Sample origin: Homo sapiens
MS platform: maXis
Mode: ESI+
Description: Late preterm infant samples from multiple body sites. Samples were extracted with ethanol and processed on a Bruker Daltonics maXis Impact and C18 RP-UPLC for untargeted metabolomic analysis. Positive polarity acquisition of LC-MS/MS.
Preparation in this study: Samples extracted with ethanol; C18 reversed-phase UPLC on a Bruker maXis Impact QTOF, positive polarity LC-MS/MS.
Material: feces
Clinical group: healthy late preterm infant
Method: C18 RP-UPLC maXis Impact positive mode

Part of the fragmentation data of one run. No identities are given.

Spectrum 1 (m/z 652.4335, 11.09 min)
337.107 <100>; 174.073 <26>; 649.117 <23>; 249.065 <21>; 338.112 <21>; 648.778 <19>; 365.149 <19>; 307.109 <16>; 621.418 <14>; 649.454 <13>;
563.385 <12>; 247.051 <11>; 505.337 <10>; 255.232 <9>; 309.284 <9>; 232.117 <9>; 539.269 <9>; 649.511 <8>; 203.096 <8>; 290.160 <8>;
256.237 <8>; 367.142 <7>; 423.192 <7>; 209.028 <7>; 262.133 <6>; 481.230 <6>; 233.114 <6>; 175.132 <6>

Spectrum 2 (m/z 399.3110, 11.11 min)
399.311 <100>; 396.424 <36>; 397.428 <20>; 133.974 <7>; 115.968 <7>; 147.118 <6>; 161.133 <6>; 116.973 <6>; 135.117 <5>; 149.989 <4>;
143.007 <4>

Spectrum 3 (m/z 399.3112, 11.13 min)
399.310 <100>; 396.426 <14>; 397.297 <7>; 115.964 <7>; 147.119 <7>; 397.424 <7>; 116.971 <5>; 380.318 <4>; 121.105 <4>; 117.962 <4>;
159.117 <4>; 161.133 <4>; 135.118 <4>

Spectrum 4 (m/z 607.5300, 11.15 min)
607.530 <100>; 255.232 <6>; 236.239 <4>; 262.257 <2>; 250.256 <2>; 605.480 <2>; 254.253 <2>; 237.245 <2>; 605.438 <1>; 264.271 <1>;
590.591 <1>; 355.064 <1>; 115.968 <1>; 177.127 <1>; 255.201 <1>; 319.192 <1>

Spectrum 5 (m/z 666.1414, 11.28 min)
663.467 <100>; 174.074 <67>; 563.379 <66>; 621.421 <58>; 447.297 <53>; 389.253 <52>; 175.134 <49>; 232.113 <49>; 664.468 <45>; 409.265 <43>;
438.292 <41>; 203.097 <37>; 155.080 <36>; 186.128 <36>; 261.138 <36>; 365.141 <31>; 467.314 <30>; 99.078 <28>; 204.088 <28>; 262.139 <28>;
115.963 <26>; 117.092 <26>; 409.770 <24>; 496.332 <24>; 380.243 <23>; 467.810 <23>; 539.272 <23>; 423.193 <22>

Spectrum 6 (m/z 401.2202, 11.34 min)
352.682 <100>; 353.183 <50>; 353.684 <49>; 399.311 <44>; 248.072 <43>; 147.118 <38>; 191.144 <28>; 264.103 <26>; 324.650 <20>; 354.182 <15>;
325.147 <15>; 208.040 <13>; 345.171 <13>; 115.964 <12>; 246.094 <12>; 291.079 <11>; 271.110 <11>; 345.664 <9>; 325.650 <9>; 250.064 <9>;
278.087 <9>; 354.677 <8>; 266.103 <8>; 210.034 <7>; 328.033 <7>; 173.133 <7>; 116.972 <7>; 262.055 <7>

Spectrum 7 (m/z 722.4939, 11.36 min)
607.394 <100>; 551.331 <91>; 663.458 <86>; 495.269 <78>; 608.397 <45>; 664.462 <37>; 552.335 <36>; 685.438 <32>; 496.275 <19>; 439.206 <16>;
686.444 <8>; 553.339 <7>; 665.465 <7>; 609.401 <7>

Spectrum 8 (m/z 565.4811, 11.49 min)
565.483 <100>; 264.270 <58>; 282.284 <18>; 265.274 <14>; 236.241 <10>; 563.504 <9>; 310.311 <6>; 252.271 <6>; 283.285 <6>; 548.543 <4>;
278.285 <4>; 284.295 <3>

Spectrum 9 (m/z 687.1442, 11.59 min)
687.140 <100>; 447.294 <11>; 117.091 <10>; 505.337 <9>; 467.312 <8>; 389.249 <7>; 621.426 <7>; 232.115 <7>; 175.134 <7>; 679.462 <7>;
380.252 <6>; 564.383 <6>; 409.267 <5>; 563.374 <5>; 438.291 <5>; 409.768 <4>; 438.791 <4>; 157.121 <4>; 390.256 <4>; 680.474 <4>;
685.433 <4>; 186.127 <4>; 467.812 <4>; 496.340 <3>; 351.239 <3>; 525.363 <3>; 313.204 <3>; 371.246 <3>

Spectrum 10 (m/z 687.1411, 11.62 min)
687.143 <100>; 447.295 <12>; 563.375 <10>; 679.467 <10>; 438.293 <8>; 505.337 <8>; 621.419 <8>; 389.258 <7>; 496.334 <6>; 117.092 <6>;
175.134 <6>; 409.268 <6>; 380.250 <5>; 467.310 <5>; 233.177 <5>; 467.821 <5>; 174.073 <5>; 438.790 <4>; 680.468 <4>; 232.115 <4>;
371.242 <3>; 525.857 <3>; 351.231 <3>; 307.105 <3>; 496.832 <3>; 157.104 <3>; 313.203 <3>; 203.094 <3>

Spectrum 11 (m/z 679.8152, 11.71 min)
365.138 <100>; 337.106 <50>; 283.267 <33>; 366.142 <22>; 338.109 <19>; 117.091 <16>; 505.339 <12>; 447.296 <12>; 389.252 <9>; 380.253 <9>;
621.420 <9>; 438.288 <9>; 563.385 <8>; 467.311 <8>; 233.175 <7>; 175.130 <7>; 284.270 <6>; 313.196 <6>; 409.271 <6>; 99.081 <5>;
409.770 <5>; 371.241 <5>; 467.820 <5>; 496.333 <5>; 367.144 <5>; 283.230 <4>; 351.224 <4>; 244.169 <4>

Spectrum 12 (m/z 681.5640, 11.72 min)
681.568 <100>; 365.138 <80>; 337.106 <40>; 366.142 <14>; 447.296 <9>; 409.272 <9>; 380.251 <7>; 563.379 <7>; 505.340 <6>; 338.112 <6>;
679.462 <6>; 621.427 <6>; 496.333 <5>; 389.256 <5>; 117.094 <5>; 467.312 <5>; 313.198 <5>; 458.314 <4>; 438.284 <4>; 467.813 <4>;
233.175 <4>; 679.539 <4>; 331.209 <4>; 525.855 <4>; 632.434 <4>; 175.132 <3>; 264.264 <3>; 410.275 <3>
